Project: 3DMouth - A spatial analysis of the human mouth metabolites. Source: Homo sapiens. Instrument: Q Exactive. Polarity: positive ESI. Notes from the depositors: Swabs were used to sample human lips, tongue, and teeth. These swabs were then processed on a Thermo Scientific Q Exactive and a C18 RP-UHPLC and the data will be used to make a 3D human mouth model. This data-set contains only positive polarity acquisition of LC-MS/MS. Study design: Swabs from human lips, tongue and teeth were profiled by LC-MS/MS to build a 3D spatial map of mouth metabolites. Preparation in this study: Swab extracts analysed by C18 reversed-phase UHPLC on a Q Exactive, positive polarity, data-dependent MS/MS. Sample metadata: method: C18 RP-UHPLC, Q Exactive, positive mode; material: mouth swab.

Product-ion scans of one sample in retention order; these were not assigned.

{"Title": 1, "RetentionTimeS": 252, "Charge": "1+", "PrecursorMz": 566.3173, "ions": {"89.0602": 15,"111.0443": 20,"155.0701": 100,"173.0807": 40,"185.0805": 16,"217.1068": 42,"389.1799": 20,"401.1799": 15,"433.2061": 14,"477.2330": 12,"499.2162": 11,"521.2589": 67,"522.2622": 20,"566.3165": 56}}

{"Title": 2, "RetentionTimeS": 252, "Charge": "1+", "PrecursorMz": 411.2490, "ions": {"83.0860": 67,"84.0893": 5,"89.0602": 7,"103.0757": 5,"175.0500": 9,"193.0606": 100,"194.0641": 11,"211.0711": 54,"212.0744": 7,"229.0815": 6,"293.1491": 31,"294.1523": 6,"375.2274": 6,"393.2381": 5}}

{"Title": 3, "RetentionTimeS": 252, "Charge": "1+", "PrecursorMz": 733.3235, "ions": {"86.0968": 3,"107.0704": 3,"111.0445": 4,"155.0700": 12,"156.0733": 3,"173.0808": 9,"174.0866": 3,"217.1071": 10,"218.1103": 4,"219.0764": 9,"220.0785": 3,"473.1986": 4,"499.2158": 3,"733.3243": 100}}

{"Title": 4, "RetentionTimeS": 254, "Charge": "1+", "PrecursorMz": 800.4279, "ions": {"111.0443": 16,"129.0562": 6,"155.0701": 100,"156.0738": 8,"173.0808": 35,"217.1069": 60,"218.1105": 6,"261.1330": 23,"389.1809": 9,"433.2067": 60,"434.2105": 14,"477.2330": 8,"649.3054": 26,"650.3112": 9}}

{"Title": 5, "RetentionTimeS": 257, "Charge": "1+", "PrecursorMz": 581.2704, "ions": {"103.0757": 12,"111.0443": 24,"149.0708": 18,"155.0701": 100,"173.0807": 28,"193.0970": 22,"217.1068": 21,"231.1125": 17,"259.1074": 77,"260.1107": 14,"303.1335": 16,"342.1150": 18,"365.1700": 11,"581.2689": 24}}

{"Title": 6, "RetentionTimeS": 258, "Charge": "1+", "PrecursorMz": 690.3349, "ions": {"107.0705": 24,"111.0443": 29,"149.0709": 76,"155.0701": 100,"173.0808": 45,"193.0970": 61,"217.1068": 87,"219.0762": 99,"259.1074": 46,"281.1129": 28,"323.1132": 21,"365.1702": 60,"645.2757": 52,"646.2795": 23}}

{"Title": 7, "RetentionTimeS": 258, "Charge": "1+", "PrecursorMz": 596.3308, "ions": {"103.0757": 8,"111.0442": 18,"149.0709": 10,"155.0702": 100,"173.0808": 43,"217.1069": 41,"259.1076": 24,"261.1332": 9,"389.1801": 13,"433.2058": 24,"477.2325": 19,"579.2644": 16,"581.2701": 27,"596.3260": 9}}

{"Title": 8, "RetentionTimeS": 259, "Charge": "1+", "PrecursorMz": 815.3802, "ions": {"111.0443": 24,"129.0548": 7,"149.0708": 24,"155.0701": 100,"156.0736": 9,"173.0808": 51,"175.0501": 7,"193.0970": 31,"213.1020": 17,"217.1069": 48,"259.1074": 35,"365.1700": 22,"389.1803": 10,"433.2063": 22}}

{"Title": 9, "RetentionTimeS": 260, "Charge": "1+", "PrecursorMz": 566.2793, "ions": {"87.0445": 11,"89.0601": 10,"99.0444": 18,"103.0757": 9,"111.0443": 23,"129.0546": 8,"155.0701": 100,"173.0807": 40,"217.1068": 51,"261.1329": 13,"389.1803": 15,"433.2063": 24,"477.2327": 22,"549.2538": 9}}

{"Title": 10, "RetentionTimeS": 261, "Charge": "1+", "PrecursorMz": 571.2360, "ions": {"89.0603": 1,"103.0757": 3,"111.0443": 2,"114.0917": 2,"133.0874": 1,"140.0681": 2,"149.0709": 2,"155.0703": 5,"173.0811": 2,"202.1101": 1,"217.1101": 1,"342.1207": 1,"455.1978": 1,"571.2357": 100}}

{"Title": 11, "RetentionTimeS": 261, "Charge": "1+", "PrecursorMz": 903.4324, "ions": {"83.0497": 7,"111.0443": 18,"149.0709": 20,"155.0701": 100,"156.0735": 9,"173.0808": 28,"193.0970": 24,"213.1020": 13,"217.1069": 35,"259.1074": 27,"261.1331": 10,"365.1702": 13,"433.2064": 17,"649.3061": 7}}

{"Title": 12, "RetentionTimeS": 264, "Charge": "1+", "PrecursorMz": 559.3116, "ions": {"83.0860": 12,"89.0602": 6,"103.0757": 9,"123.0918": 20,"149.0709": 25,"155.0701": 4,"167.0814": 100,"168.0850": 9,"315.1447": 11,"359.1346": 56,"360.1375": 13,"441.2125": 11}}

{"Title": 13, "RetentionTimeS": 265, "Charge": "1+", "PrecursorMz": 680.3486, "ions": {"89.0602": 12,"103.0757": 16,"111.0443": 40,"129.0546": 17,"155.0702": 100,"173.0808": 64,"185.0834": 22,"217.1069": 53,"219.0768": 14,"229.1069": 13,"401.1798": 50,"617.2792": 34,"635.2923": 20,"680.3515": 29}}

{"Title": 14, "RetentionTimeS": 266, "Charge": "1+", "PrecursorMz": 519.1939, "ions": {"88.0761": 6,"89.0602": 8,"103.0757": 7,"111.0443": 6,"123.0917": 7,"133.0860": 5,"149.0708": 9,"155.0702": 17,"158.1173": 6,"173.0809": 7,"193.0971": 6,"217.1068": 6,"219.0761": 5,"519.1946": 100}}

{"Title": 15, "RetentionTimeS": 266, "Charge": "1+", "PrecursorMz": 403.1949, "ions": {"83.0497": 23,"101.0601": 16,"111.0443": 88,"129.0548": 32,"149.0710": 8,"155.0701": 100,"156.0733": 8,"169.0858": 32,"173.0807": 94,"174.0838": 9,"213.1118": 22,"217.1068": 68,"218.1106": 9,"403.2002": 32}}

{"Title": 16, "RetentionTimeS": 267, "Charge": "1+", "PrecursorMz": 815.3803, "ions": {"111.0443": 26,"129.0547": 7,"149.0709": 21,"155.0702": 100,"156.0736": 8,"173.0808": 53,"193.0971": 27,"213.1021": 11,"217.1068": 48,"231.1126": 9,"259.1075": 40,"365.1704": 21,"389.1802": 10,"433.2065": 20}}

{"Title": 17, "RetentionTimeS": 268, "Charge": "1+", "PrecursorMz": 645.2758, "ions": {"107.0705": 18,"111.0443": 26,"149.0709": 58,"155.0702": 100,"173.0809": 29,"193.0971": 47,"217.1069": 52,"219.0763": 83,"220.0797": 11,"241.0970": 12,"259.1075": 23,"281.1128": 18,"365.1704": 44,"645.2764": 12}}

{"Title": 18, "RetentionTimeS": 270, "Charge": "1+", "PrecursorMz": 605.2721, "ions": {"89.0602": 19,"103.0757": 13,"107.0706": 18,"123.0918": 66,"149.0709": 100,"167.0814": 23,"207.1127": 23,"219.0763": 46,"233.0919": 48,"237.0868": 13,"281.1127": 16,"297.1346": 14,"323.1135": 15,"339.1549": 20}}

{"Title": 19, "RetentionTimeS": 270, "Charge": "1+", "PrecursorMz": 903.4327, "ions": {"111.0443": 21,"149.0709": 18,"155.0702": 100,"156.0735": 9,"173.0808": 29,"193.0971": 23,"213.1021": 9,"217.1069": 37,"231.1125": 8,"259.1075": 33,"261.1332": 10,"365.1704": 16,"433.2066": 19,"649.3058": 8}}

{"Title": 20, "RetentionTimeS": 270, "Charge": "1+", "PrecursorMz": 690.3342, "ions": {"107.0705": 19,"111.0443": 25,"149.0709": 56,"155.0702": 100,"173.0807": 29,"193.0971": 48,"217.1069": 55,"219.0763": 80,"241.0969": 12,"259.1075": 26,"281.1129": 20,"365.1703": 56,"645.2761": 49,"646.2794": 23}}

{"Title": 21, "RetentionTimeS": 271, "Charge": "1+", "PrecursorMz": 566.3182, "ions": {"89.0602": 11,"103.0758": 12,"111.0444": 24,"123.0918": 7,"149.0712": 9,"155.0702": 100,"173.0809": 35,"217.1070": 35,"219.0764": 10,"261.1328": 9,"389.1811": 15,"433.2064": 23,"477.2331": 35,"478.2375": 9}}

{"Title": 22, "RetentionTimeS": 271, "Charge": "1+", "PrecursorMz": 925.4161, "ions": {"84.0822": 2,"129.1030": 1,"149.0720": 1,"155.0719": 2,"193.0998": 1,"219.0784": 2,"342.1200": 1,"405.1681": 1,"475.2038": 1,"543.2468": 1,"621.2639": 1,"689.3028": 1,"777.3608": 3,"925.4139": 100}}

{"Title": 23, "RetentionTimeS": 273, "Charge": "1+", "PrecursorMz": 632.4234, "ions": {"89.0602": 88,"103.0757": 100,"107.0705": 26,"133.0859": 54,"147.1015": 43,"149.0709": 33,"193.0607": 22,"193.0969": 22,"200.2371": 53,"219.0764": 65,"233.0920": 48,"237.0868": 23,"281.1132": 25,"339.1545": 26}}

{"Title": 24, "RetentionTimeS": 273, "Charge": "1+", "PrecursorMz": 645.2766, "ions": {"89.0602": 11,"107.0705": 18,"111.0443": 26,"149.0709": 55,"155.0702": 100,"173.0809": 29,"193.0970": 46,"217.1069": 49,"219.0762": 77,"241.0968": 11,"259.1075": 23,"281.1129": 17,"365.1703": 43,"366.1735": 10}}

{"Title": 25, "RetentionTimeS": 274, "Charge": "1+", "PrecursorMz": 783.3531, "ions": {"111.0443": 56,"129.0547": 23,"149.0709": 19,"155.0701": 100,"173.0807": 59,"185.0807": 15,"193.0973": 14,"217.1068": 47,"229.1066": 12,"259.1075": 21,"401.1802": 25,"433.2065": 13,"617.2796": 26,"783.3525": 12}}

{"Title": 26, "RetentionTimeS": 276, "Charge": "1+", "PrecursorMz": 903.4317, "ions": {"83.0498": 7,"111.0443": 17,"149.0709": 17,"155.0702": 100,"156.0736": 8,"173.0808": 28,"193.0972": 19,"213.1021": 8,"217.1069": 31,"259.1074": 31,"261.1335": 10,"365.1704": 13,"433.2062": 18,"649.3049": 8}}

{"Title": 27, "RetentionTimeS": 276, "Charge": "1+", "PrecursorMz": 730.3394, "ions": {"107.0706": 8,"111.0443": 21,"155.0702": 100,"156.0735": 9,"173.0808": 35,"217.1069": 54,"219.0762": 63,"220.0795": 8,"261.1331": 13,"281.1129": 13,"389.1802": 7,"433.2065": 31,"434.2099": 8,"713.3118": 11}}

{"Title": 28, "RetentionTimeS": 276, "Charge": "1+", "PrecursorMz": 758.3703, "ions": {"107.0705": 11,"111.0443": 20,"155.0702": 100,"156.0736": 9,"173.0808": 39,"217.1069": 67,"219.0763": 71,"261.1330": 18,"281.1129": 20,"433.2065": 50,"434.2098": 13,"435.1722": 9,"713.3123": 20,"714.3151": 10}}

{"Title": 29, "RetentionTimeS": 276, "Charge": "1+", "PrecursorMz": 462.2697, "ions": {"89.0602": 15,"103.0757": 19,"111.0444": 32,"123.0930": 26,"129.0549": 14,"149.0708": 34,"155.0702": 100,"173.0809": 61,"193.0970": 21,"217.1069": 59,"345.1543": 17,"417.2117": 80,"418.2195": 13,"462.2667": 60}}

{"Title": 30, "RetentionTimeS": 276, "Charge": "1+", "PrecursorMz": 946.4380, "ions": {"111.0443": 22,"128.0707": 20,"149.0709": 27,"155.0702": 100,"173.0808": 27,"192.0768": 18,"193.0968": 15,"217.1069": 38,"219.0763": 23,"255.1335": 11,"259.1075": 18,"365.1707": 13,"408.1761": 15,"433.2065": 14}}

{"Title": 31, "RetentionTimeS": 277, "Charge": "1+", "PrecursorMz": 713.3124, "ions": {"83.0497": 7,"107.0705": 9,"111.0443": 22,"155.0701": 100,"156.0735": 8,"173.0808": 35,"217.1068": 50,"219.0762": 59,"220.0795": 7,"261.1328": 10,"281.1128": 11,"389.1801": 7,"433.2065": 26,"434.2097": 6}}

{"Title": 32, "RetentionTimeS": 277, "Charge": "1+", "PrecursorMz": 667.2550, "ions": {"89.0602": 3,"103.0757": 11,"111.0443": 4,"147.1015": 3,"155.0702": 22,"173.0809": 9,"195.0505": 3,"200.2371": 4,"217.1069": 11,"219.0764": 7,"225.0427": 12,"389.1804": 3,"433.2062": 4,"667.2582": 100}}

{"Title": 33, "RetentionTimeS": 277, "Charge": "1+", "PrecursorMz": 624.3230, "ions": {"89.0602": 10,"103.0757": 36,"111.0443": 14,"113.0600": 100,"147.1015": 13,"155.0702": 83,"173.0808": 25,"175.0965": 9,"217.1069": 39,"225.0427": 54,"226.0430": 11,"261.1331": 12,"329.1590": 14,"433.2065": 37}}

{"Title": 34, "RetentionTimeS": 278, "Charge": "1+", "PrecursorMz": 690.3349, "ions": {"89.0602": 16,"107.0706": 24,"111.0443": 30,"149.0709": 71,"155.0702": 100,"173.0809": 40,"193.0971": 57,"217.1069": 79,"219.0763": 97,"259.1075": 37,"281.1129": 29,"365.1704": 65,"645.2761": 55,"646.2797": 25}}

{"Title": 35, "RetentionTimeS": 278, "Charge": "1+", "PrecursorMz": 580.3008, "ions": {"89.0602": 13,"103.0757": 52,"147.1015": 14,"155.0702": 26,"173.0808": 11,"217.1068": 10,"225.0427": 100,"226.0432": 21,"227.0217": 17,"251.0581": 9,"293.1365": 12,"337.1268": 18,"381.1159": 8,"481.2054": 10}}

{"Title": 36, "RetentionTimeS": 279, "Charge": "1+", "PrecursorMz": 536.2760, "ions": {"89.0602": 13,"103.0757": 47,"133.0858": 10,"147.1014": 18,"155.0701": 27,"173.0807": 13,"217.1069": 13,"225.0427": 100,"226.0432": 20,"227.0219": 18,"319.1168": 11,"363.1061": 24,"463.1943": 15,"536.2833": 30}}

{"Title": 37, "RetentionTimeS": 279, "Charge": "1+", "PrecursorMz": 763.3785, "ions": {"89.0601": 19,"107.0706": 20,"111.0443": 29,"123.0919": 29,"149.0709": 100,"155.0702": 70,"167.0815": 30,"173.0808": 37,"187.0966": 18,"193.0971": 24,"217.1069": 70,"219.0762": 59,"255.1337": 22,"365.1707": 22}}

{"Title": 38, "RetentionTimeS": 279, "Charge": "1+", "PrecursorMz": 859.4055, "ions": {"103.0757": 10,"111.0443": 22,"149.0709": 10,"155.0701": 100,"156.0736": 11,"173.0808": 49,"175.0865": 26,"193.0971": 20,"217.1068": 54,"219.0762": 17,"261.1331": 14,"389.1798": 8,"433.2065": 31,"434.2106": 9}}

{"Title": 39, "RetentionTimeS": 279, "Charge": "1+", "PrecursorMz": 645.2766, "ions": {"89.0602": 13,"107.0705": 21,"111.0443": 30,"149.0709": 67,"155.0701": 100,"173.0808": 36,"193.0970": 51,"217.1069": 71,"219.0762": 90,"220.0795": 12,"259.1074": 34,"281.1129": 22,"323.1134": 12,"365.1702": 50}}

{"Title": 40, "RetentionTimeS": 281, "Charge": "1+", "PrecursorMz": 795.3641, "ions": {"83.0496": 6,"111.0443": 20,"129.0546": 5,"155.0701": 100,"156.0735": 8,"173.0807": 59,"174.0841": 5,"217.1068": 44,"218.1102": 5,"261.1330": 4,"389.1801": 15,"433.2063": 22,"434.2094": 6,"649.3054": 4}}

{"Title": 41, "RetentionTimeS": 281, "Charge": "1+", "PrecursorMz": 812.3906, "ions": {"83.0496": 5,"111.0443": 20,"129.0546": 5,"155.0701": 100,"156.0735": 8,"173.0807": 70,"174.0840": 6,"217.1068": 58,"218.1102": 6,"345.1538": 6,"389.1801": 19,"433.2063": 32,"434.2097": 8,"649.3060": 7}}

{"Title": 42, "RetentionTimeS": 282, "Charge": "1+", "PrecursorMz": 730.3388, "ions": {"103.0757": 9,"111.0443": 21,"155.0702": 100,"156.0737": 11,"173.0808": 36,"217.1069": 53,"218.1106": 8,"219.0762": 54,"259.1073": 7,"261.1331": 14,"281.1130": 12,"433.2065": 33,"434.2100": 11,"713.3121": 11}}

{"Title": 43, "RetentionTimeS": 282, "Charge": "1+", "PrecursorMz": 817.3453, "ions": {"103.0757": 2,"111.0444": 3,"129.0562": 1,"155.0702": 8,"156.0756": 1,"173.0808": 3,"193.0985": 2,"217.1104": 3,"219.0762": 3,"257.0909": 1,"259.0798": 1,"473.2051": 1,"689.3099": 1,"817.3454": 100}}

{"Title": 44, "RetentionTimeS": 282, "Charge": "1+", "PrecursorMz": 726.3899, "ions": {"111.0443": 32,"115.0756": 11,"129.0547": 9,"143.0702": 17,"155.0702": 100,"161.0807": 15,"173.0808": 30,"187.0964": 54,"217.1069": 49,"249.1327": 15,"261.1332": 12,"403.1960": 16,"433.2066": 58,"434.2092": 11}}

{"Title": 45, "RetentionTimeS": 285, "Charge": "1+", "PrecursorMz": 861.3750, "ions": {"111.0442": 23,"149.0709": 38,"155.0702": 100,"173.0809": 28,"175.0503": 9,"175.0865": 10,"193.0970": 27,"213.1020": 13,"217.1068": 35,"219.0763": 40,"259.1074": 31,"365.1703": 20,"433.2065": 11,"861.3719": 17}}

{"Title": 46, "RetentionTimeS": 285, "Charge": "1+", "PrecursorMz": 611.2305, "ions": {"89.0601": 7,"103.0757": 22,"147.1015": 5,"155.0703": 11,"173.0811": 5,"217.1072": 5,"227.0216": 3,"229.0011": 5,"255.0164": 3,"425.1790": 8,"451.1576": 4,"567.2423": 12,"568.2453": 4,"611.2318": 100}}

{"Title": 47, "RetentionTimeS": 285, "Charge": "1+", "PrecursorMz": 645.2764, "ions": {"89.0602": 15,"107.0705": 25,"111.0443": 32,"149.0709": 73,"155.0701": 99,"173.0808": 44,"193.0970": 58,"213.1020": 16,"217.1069": 94,"219.0762": 100,"259.1074": 46,"281.1128": 24,"323.1134": 25,"365.1703": 54}}

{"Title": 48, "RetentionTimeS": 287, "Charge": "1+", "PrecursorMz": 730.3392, "ions": {"107.0705": 10,"111.0443": 23,"155.0701": 100,"156.0736": 8,"173.0808": 36,"217.1069": 55,"219.0762": 68,"220.0795": 9,"261.1329": 14,"281.1127": 17,"433.2065": 40,"434.2098": 9,"435.1732": 8,"713.3116": 13}}

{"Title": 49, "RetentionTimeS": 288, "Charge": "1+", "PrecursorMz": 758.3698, "ions": {"107.0706": 11,"111.0443": 21,"155.0701": 100,"156.0735": 9,"173.0808": 36,"217.1068": 62,"219.0762": 72,"220.0795": 8,"261.1330": 15,"281.1128": 22,"433.2065": 51,"434.2097": 12,"435.1731": 10,"713.3121": 17}}

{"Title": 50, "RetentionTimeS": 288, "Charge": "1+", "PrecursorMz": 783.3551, "ions": {"83.0497": 12,"111.0443": 56,"129.0547": 22,"149.0708": 23,"155.0701": 100,"173.0808": 59,"185.0807": 25,"193.0970": 19,"217.1069": 48,"229.1069": 12,"259.1075": 38,"365.1698": 17,"401.1803": 33,"617.2797": 25}}

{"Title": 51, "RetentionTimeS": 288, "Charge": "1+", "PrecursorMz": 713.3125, "ions": {"83.0497": 7,"107.0705": 8,"111.0442": 23,"155.0701": 100,"156.0735": 9,"173.0807": 33,"217.1068": 47,"219.0761": 64,"220.0794": 8,"261.1328": 10,"281.1128": 12,"325.1389": 7,"433.2063": 26,"434.2096": 6}}

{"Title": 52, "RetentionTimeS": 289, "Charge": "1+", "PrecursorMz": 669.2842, "ions": {"83.0497": 7,"111.0442": 19,"129.0546": 7,"155.0701": 100,"156.0736": 10,"173.0808": 40,"217.1069": 41,"219.0762": 65,"220.0796": 10,"261.1329": 14,"281.1129": 9,"325.1389": 8,"389.1802": 18,"433.2066": 9}}

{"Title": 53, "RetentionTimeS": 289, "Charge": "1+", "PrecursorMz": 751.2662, "ions": {"87.0454": 2,"89.0610": 2,"103.0755": 3,"123.0929": 1,"133.0871": 1,"149.0708": 3,"155.0701": 5,"173.0830": 2,"217.1097": 1,"219.0795": 1,"251.0834": 2,"361.1169": 3,"376.1389": 1,"751.2671": 100}}

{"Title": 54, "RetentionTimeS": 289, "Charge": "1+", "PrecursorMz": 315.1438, "ions": {"83.0496": 9,"99.0444": 39,"111.0443": 8,"113.0599": 4,"127.0754": 8,"155.0701": 100,"156.0735": 9,"315.1438": 18}}

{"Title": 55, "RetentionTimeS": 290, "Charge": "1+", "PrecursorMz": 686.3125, "ions": {"111.0443": 17,"155.0701": 100,"156.0736": 8,"173.0807": 42,"217.1068": 52,"219.0762": 68,"220.0795": 9,"261.1329": 22,"281.1128": 12,"325.1391": 8,"389.1798": 22,"433.2065": 15,"435.1746": 9,"669.2862": 16}}

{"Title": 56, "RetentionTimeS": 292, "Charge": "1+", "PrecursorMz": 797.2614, "ions": {"111.0443": 18,"155.0701": 90,"163.0276": 10,"173.0808": 24,"193.0970": 15,"217.1071": 20,"231.1125": 18,"251.0799": 90,"259.1074": 45,"273.0642": 19,"303.1339": 12,"361.1165": 100,"362.1200": 19,"471.1534": 25}}

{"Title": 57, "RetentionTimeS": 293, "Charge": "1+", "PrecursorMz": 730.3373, "ions": {"107.0706": 9,"111.0443": 22,"155.0702": 100,"156.0737": 8,"173.0809": 33,"217.1069": 56,"219.0763": 71,"261.1329": 14,"281.1129": 19,"376.1330": 24,"433.2066": 40,"434.2097": 10,"435.1739": 8,"713.3116": 12}}

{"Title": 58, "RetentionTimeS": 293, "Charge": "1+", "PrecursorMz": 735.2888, "ions": {"88.0762": 29,"111.0442": 10,"149.0709": 13,"155.0701": 71,"156.0737": 6,"173.0808": 18,"217.1069": 21,"219.0797": 5,"233.0918": 6,"251.0800": 12,"361.1174": 4,"649.3054": 25,"650.3081": 10,"735.2930": 100}}

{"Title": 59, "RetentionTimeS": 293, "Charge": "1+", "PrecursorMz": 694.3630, "ions": {"83.0496": 5,"111.0443": 13,"155.0702": 100,"156.0732": 5,"173.0808": 26,"217.1068": 34,"389.1796": 4,"605.2799": 7,"649.3060": 67,"650.3097": 14,"694.3635": 13}}

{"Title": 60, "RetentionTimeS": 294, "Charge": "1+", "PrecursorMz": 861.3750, "ions": {"111.0443": 25,"149.0709": 43,"155.0701": 100,"173.0808": 31,"175.0501": 9,"175.0865": 10,"193.0970": 33,"213.1020": 13,"217.1068": 40,"219.0762": 47,"259.1074": 36,"323.1132": 9,"365.1701": 24,"433.2061": 14}}

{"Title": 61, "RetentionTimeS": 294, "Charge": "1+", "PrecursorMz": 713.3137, "ions": {"83.0497": 6,"107.0705": 10,"111.0443": 22,"155.0701": 100,"156.0735": 9,"173.0808": 34,"217.1069": 47,"219.0762": 62,"220.0795": 8,"261.1330": 10,"281.1128": 11,"325.1389": 7,"433.2064": 25,"434.2097": 7}}

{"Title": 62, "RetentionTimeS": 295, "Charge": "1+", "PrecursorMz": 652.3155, "ions": {"83.0497": 9,"111.0443": 21,"112.0476": 7,"127.0754": 6,"155.0701": 100,"156.0735": 48,"157.0751": 21,"173.0807": 21,"174.0840": 10,"175.0860": 6,"217.1068": 24,"218.1102": 16,"219.1120": 10,"652.3143": 9}}

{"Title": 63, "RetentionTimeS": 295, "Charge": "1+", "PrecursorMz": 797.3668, "ions": {"83.0497": 8,"111.0443": 23,"149.0709": 11,"155.0702": 100,"156.0735": 9,"173.0808": 25,"193.0971": 19,"213.1021": 10,"217.1070": 21,"231.1126": 19,"259.1075": 59,"260.1108": 8,"303.1335": 15,"797.3692": 10}}

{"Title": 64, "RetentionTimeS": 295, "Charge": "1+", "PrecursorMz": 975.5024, "ions": {"83.0498": 5,"111.0443": 13,"123.0806": 58,"149.0708": 37,"155.0702": 100,"156.0735": 8,"173.0808": 24,"217.1068": 35,"271.1438": 40,"272.1462": 6,"327.2062": 23,"605.2789": 7,"649.3062": 47,"650.3091": 19}}

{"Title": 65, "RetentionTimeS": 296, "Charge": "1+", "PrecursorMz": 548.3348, "ions": {"95.0163": 4,"103.0757": 100,"104.0789": 6,"115.0755": 4,"147.0471": 15,"147.1014": 28,"159.1015": 4,"181.0708": 6,"191.0731": 6,"207.0865": 9,"251.1125": 8}}

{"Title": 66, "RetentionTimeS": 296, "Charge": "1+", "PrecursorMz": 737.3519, "ions": {"83.0496": 7,"89.0601": 6,"111.0442": 15,"127.0754": 5,"129.0546": 5,"155.0701": 100,"156.0734": 9,"173.0807": 28,"217.1067": 25,"261.1328": 5,"389.1800": 4,"433.2063": 5}}

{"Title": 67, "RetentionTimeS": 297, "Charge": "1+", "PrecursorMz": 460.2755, "ions": {"103.0757": 100,"104.0790": 6,"135.0471": 6,"147.0471": 6,"147.1014": 36,"181.0709": 9,"207.0865": 20,"251.1127": 6}}

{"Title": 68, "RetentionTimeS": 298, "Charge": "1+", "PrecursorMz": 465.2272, "ions": {"101.0600": 1,"111.0441": 1,"123.0918": 1,"149.0709": 1,"155.0700": 3,"173.0808": 1,"187.0964": 1,"213.1101": 1,"217.1065": 1,"257.1355": 4,"258.1389": 1,"375.1805": 1,"465.2304": 100}}

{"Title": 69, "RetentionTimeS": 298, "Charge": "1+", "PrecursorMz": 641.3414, "ions": {"103.0758": 1,"155.0702": 1,"173.0827": 1,"433.2421": 2,"641.3351": 100}}

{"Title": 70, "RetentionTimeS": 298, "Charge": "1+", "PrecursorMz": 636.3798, "ions": {"89.0601": 4,"95.0162": 4,"103.0756": 100,"104.0789": 5,"115.0755": 4,"147.0470": 15,"147.1014": 26,"159.1014": 4,"191.0731": 6,"207.0865": 6,"251.1125": 5}}

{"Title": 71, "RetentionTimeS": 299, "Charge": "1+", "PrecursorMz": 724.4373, "ions": {"87.0445": 4,"89.0601": 7,"95.0163": 4,"103.0757": 100,"104.0789": 5,"115.0755": 5,"117.0912": 5,"147.0470": 12,"147.1014": 27,"155.0701": 13,"191.0731": 6,"207.0865": 5,"344.1299": 6,"401.1444": 5}}

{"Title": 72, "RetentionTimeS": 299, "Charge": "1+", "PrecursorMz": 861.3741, "ions": {"111.0442": 24,"149.0708": 39,"155.0701": 100,"156.0735": 9,"173.0808": 29,"175.0501": 9,"175.0865": 10,"193.0970": 31,"213.1018": 11,"217.1068": 40,"219.0762": 46,"259.1074": 35,"365.1701": 27,"433.2060": 17}}

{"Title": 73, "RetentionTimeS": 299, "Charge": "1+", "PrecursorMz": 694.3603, "ions": {"83.0497": 7,"111.0443": 19,"127.0754": 4,"155.0701": 100,"156.0735": 12,"173.0807": 26,"217.1068": 29,"218.1102": 4,"261.1328": 6,"389.1797": 4,"433.2064": 5,"649.3057": 24,"650.3099": 5}}

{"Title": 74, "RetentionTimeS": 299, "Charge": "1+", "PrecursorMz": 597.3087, "ions": {"89.0602": 1,"103.0757": 2,"111.0444": 1,"123.0933": 1,"129.0911": 1,"149.0730": 1,"155.0701": 3,"173.0806": 2,"175.0866": 1,"193.0974": 1,"217.1071": 2,"219.0791": 1,"389.2162": 2,"597.3093": 100}}

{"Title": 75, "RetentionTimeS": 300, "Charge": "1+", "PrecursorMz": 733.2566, "ions": {"103.0757": 15,"155.0702": 22,"163.0276": 24,"173.0810": 6,"217.1068": 7,"251.0799": 100,"252.0830": 8,"255.0538": 10,"273.0641": 48,"291.0746": 11,"361.1167": 45,"362.1199": 8,"649.3047": 8,"733.2582": 80}}

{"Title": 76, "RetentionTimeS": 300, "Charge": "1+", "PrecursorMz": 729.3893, "ions": {"89.0611": 3,"103.0756": 5,"111.0444": 6,"149.0726": 3,"155.0701": 24,"173.0807": 8,"200.2396": 2,"217.1067": 11,"219.0760": 12,"257.0489": 5,"261.1331": 3,"281.1176": 2,"433.2068": 8,"729.3878": 100}}

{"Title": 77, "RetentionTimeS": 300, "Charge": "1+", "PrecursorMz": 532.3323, "ions": {"83.0497": 8,"89.0602": 13,"103.0757": 100,"111.0443": 19,"147.0488": 6,"147.1015": 31,"149.0706": 10,"155.0701": 49,"173.0806": 22,"207.0896": 10,"208.1047": 8,"217.1065": 19,"251.1126": 12,"532.3342": 7}}

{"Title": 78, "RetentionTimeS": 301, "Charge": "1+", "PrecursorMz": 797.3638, "ions": {"83.0498": 8,"103.0758": 15,"111.0444": 24,"113.0601": 7,"149.0710": 11,"155.0702": 100,"156.0758": 7,"173.0807": 30,"193.0973": 12,"217.1070": 26,"231.1160": 7,"259.1075": 31,"303.1342": 9,"433.2083": 7}}

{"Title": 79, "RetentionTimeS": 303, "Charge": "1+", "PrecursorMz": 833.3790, "ions": {"83.0497": 10,"101.0601": 6,"111.0443": 46,"129.0547": 16,"147.0650": 5,"155.0701": 100,"156.0735": 8,"173.0807": 41,"175.0752": 5,"217.1068": 34,"229.1068": 12,"389.1804": 6,"433.2064": 8,"833.3766": 39}}

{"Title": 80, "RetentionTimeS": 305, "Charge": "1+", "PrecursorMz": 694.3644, "ions": {"83.0497": 7,"103.0756": 9,"111.0443": 23,"129.0546": 8,"155.0701": 100,"156.0734": 9,"158.1174": 8,"173.0807": 29,"217.1068": 34,"433.2070": 7,"649.3054": 41,"650.3087": 13,"677.3005": 6,"694.3672": 14}}

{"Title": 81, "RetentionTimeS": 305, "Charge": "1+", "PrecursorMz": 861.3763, "ions": {"111.0443": 21,"149.0709": 34,"155.0702": 100,"156.0735": 8,"173.0808": 25,"175.0866": 8,"193.0971": 28,"217.1069": 28,"219.0763": 43,"241.0966": 9,"259.1075": 25,"303.1335": 8,"365.1701": 23,"433.2063": 9}}

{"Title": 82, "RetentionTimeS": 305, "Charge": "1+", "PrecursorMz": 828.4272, "ions": {"83.0497": 5,"101.0601": 52,"111.0443": 17,"155.0701": 100,"156.0735": 8,"173.0808": 24,"217.1068": 38,"259.1072": 6,"261.1331": 8,"317.1587": 11,"389.1803": 5,"433.2065": 27,"434.2097": 6,"649.3047": 8}}

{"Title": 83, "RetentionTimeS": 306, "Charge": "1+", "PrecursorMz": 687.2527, "ions": {"89.0603": 16,"103.0757": 32,"111.0456": 34,"114.0917": 28,"123.0917": 13,"149.0710": 25,"155.0701": 100,"158.1173": 26,"173.0807": 39,"193.0971": 18,"217.1066": 38,"219.0768": 18,"251.0841": 21,"273.0643": 18}}

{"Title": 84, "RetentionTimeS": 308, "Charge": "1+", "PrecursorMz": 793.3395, "ions": {"111.0443": 20,"123.0919": 51,"149.0710": 100,"155.0702": 67,"173.0808": 26,"193.0969": 33,"215.1177": 18,"217.1068": 45,"219.0763": 44,"255.1338": 17,"259.1075": 34,"297.1342": 20,"323.1133": 18,"365.1706": 31}}

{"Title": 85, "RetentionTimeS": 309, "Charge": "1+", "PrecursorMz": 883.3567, "ions": {"83.0497": 4,"111.0443": 10,"129.0549": 3,"155.0702": 54,"156.0739": 4,"173.0808": 20,"217.1069": 19,"219.0762": 3,"261.1335": 4,"389.1806": 4,"433.2065": 10,"649.3070": 3,"709.3146": 3,"883.3572": 100}}

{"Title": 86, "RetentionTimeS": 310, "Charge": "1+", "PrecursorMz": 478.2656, "ions": {"83.0496": 7,"111.0444": 19,"129.0548": 7,"149.0727": 5,"155.0701": 100,"156.0736": 15,"156.1384": 10,"173.0808": 29,"184.1331": 17,"217.1069": 26,"389.1808": 9,"433.2067": 38,"434.2090": 5,"478.2719": 6}}

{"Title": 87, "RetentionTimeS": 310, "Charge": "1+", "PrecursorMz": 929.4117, "ions": {"83.0496": 7,"111.0442": 19,"127.0753": 5,"129.0546": 4,"155.0700": 100,"156.0734": 8,"173.0807": 29,"217.1068": 33,"219.0761": 43,"220.0793": 5,"261.1328": 7,"281.1126": 5,"389.1801": 5,"433.2062": 13}}

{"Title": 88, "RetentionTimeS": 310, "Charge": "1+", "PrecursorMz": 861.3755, "ions": {"111.0443": 26,"149.0709": 38,"155.0701": 100,"156.0735": 8,"173.0808": 28,"175.0866": 9,"193.0971": 30,"213.1020": 8,"217.1069": 34,"219.0762": 45,"241.0968": 8,"259.1075": 32,"365.1702": 21,"433.2064": 12}}

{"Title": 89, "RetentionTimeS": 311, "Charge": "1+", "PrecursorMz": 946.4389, "ions": {"83.0496": 6,"111.0442": 19,"129.0546": 5,"155.0700": 100,"156.0734": 9,"173.0807": 30,"217.1068": 40,"219.0761": 46,"220.0793": 5,"261.1328": 9,"281.1126": 7,"389.1800": 5,"433.2062": 17,"649.3055": 7}}

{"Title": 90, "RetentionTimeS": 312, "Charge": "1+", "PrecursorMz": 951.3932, "ions": {"111.0444": 2,"114.0916": 3,"149.0723": 1,"155.0701": 6,"156.0754": 1,"158.1176": 2,"173.0813": 2,"217.1102": 2,"219.0782": 1,"303.0565": 1,"377.0919": 1,"907.4182": 2,"908.4185": 1,"951.3929": 100}}

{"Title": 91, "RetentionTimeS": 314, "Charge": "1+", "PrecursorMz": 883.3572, "ions": {"83.0504": 3,"111.0443": 8,"149.0707": 4,"155.0702": 35,"156.0755": 2,"173.0807": 12,"193.0993": 2,"217.1069": 14,"219.0763": 6,"261.1365": 2,"389.1865": 4,"433.2054": 6,"434.2166": 2,"883.3569": 100}}
